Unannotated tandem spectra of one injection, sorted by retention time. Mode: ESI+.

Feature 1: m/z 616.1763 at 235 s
strong (>30%): 616.177
medium (5-30%): 498.150 557.162 558.166 614.182
weak (<5%): 499.151 555.166 559.169

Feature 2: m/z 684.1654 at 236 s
strong (>30%): 656.171 657.176
medium (5-30%): 498.144 499.154 521.146 540.160 579.141 593.175 594.168 595.165 616.193 632.354 638.158 639.150 654.160 656.097 658.173
weak (<5%): 204.116

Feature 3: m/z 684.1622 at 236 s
strong (>30%): 656.171 657.177
medium (5-30%): 440.230 521.143 522.137 594.170 595.172 638.158 640.157 654.174 655.177 658.173 684.155
weak (<5%): 254.882 578.317 607.296 610.178 639.135

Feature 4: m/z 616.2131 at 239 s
strong (>30%): 498.149 557.163 558.163 614.178
medium (5-30%): 499.152 555.168 559.172
weak (<5%): 496.160

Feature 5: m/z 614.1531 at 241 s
strong (>30%): 498.147 557.164 558.169
medium (5-30%): 496.153 499.153 555.164 559.173 572.148
weak (<5%): 480.211 497.135

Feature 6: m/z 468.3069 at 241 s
strong (>30%): 184.074 468.303
medium (5-30%): 104.106 125.004 135.083 185.082 235.965 259.988 285.236 318.808 321.174 323.224 368.439 398.755 399.127 450.302 466.331 466.366

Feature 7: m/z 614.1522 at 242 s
strong (>30%): 498.149 557.162 558.169
medium (5-30%): 485.138 497.147 499.158 511.158 555.171 556.136 559.169 572.150 573.154 612.157
weak (<5%): 331.980 462.213 527.150 556.160 570.163

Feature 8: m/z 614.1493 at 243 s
strong (>30%): 498.149 557.161 558.168
medium (5-30%): 496.149 497.140 499.153 529.166 543.147 554.131 572.149 599.249
weak (<5%): 215.177 481.905 555.167 556.171 611.261

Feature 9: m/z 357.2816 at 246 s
strong (>30%): 357.278
medium (5-30%): 107.080 135.077 135.114 175.150 201.169 209.151 216.183 243.172 261.180 275.196 276.193 297.249 318.869 320.198 321.240 339.238 339.269

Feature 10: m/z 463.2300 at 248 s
strong (>30%): 191.107 205.123 287.197 288.207
medium (5-30%): 141.019 144.957 189.096 189.162 192.116 217.122 245.164 289.208 298.128 369.060 402.136 409.202 439.133 442.185

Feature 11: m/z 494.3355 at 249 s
strong (>30%): 184.072
medium (5-30%): 86.095 104.106 124.997 173.132 185.074 185.128 213.161 227.164 272.159 296.074 301.153 311.258 396.676 404.753 445.148 448.723 476.311

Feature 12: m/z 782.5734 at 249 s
strong (>30%): 184.072 782.574
medium (5-30%): 120.080 458.217 592.451 606.023 768.660 779.017 779.103
weak (<5%): 203.081 219.092 474.258 546.280 683.555 687.980 757.042 759.572 780.729

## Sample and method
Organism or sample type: Homo sapiens
MS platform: maXis
Dataset: DrugMetabolism
Keywords: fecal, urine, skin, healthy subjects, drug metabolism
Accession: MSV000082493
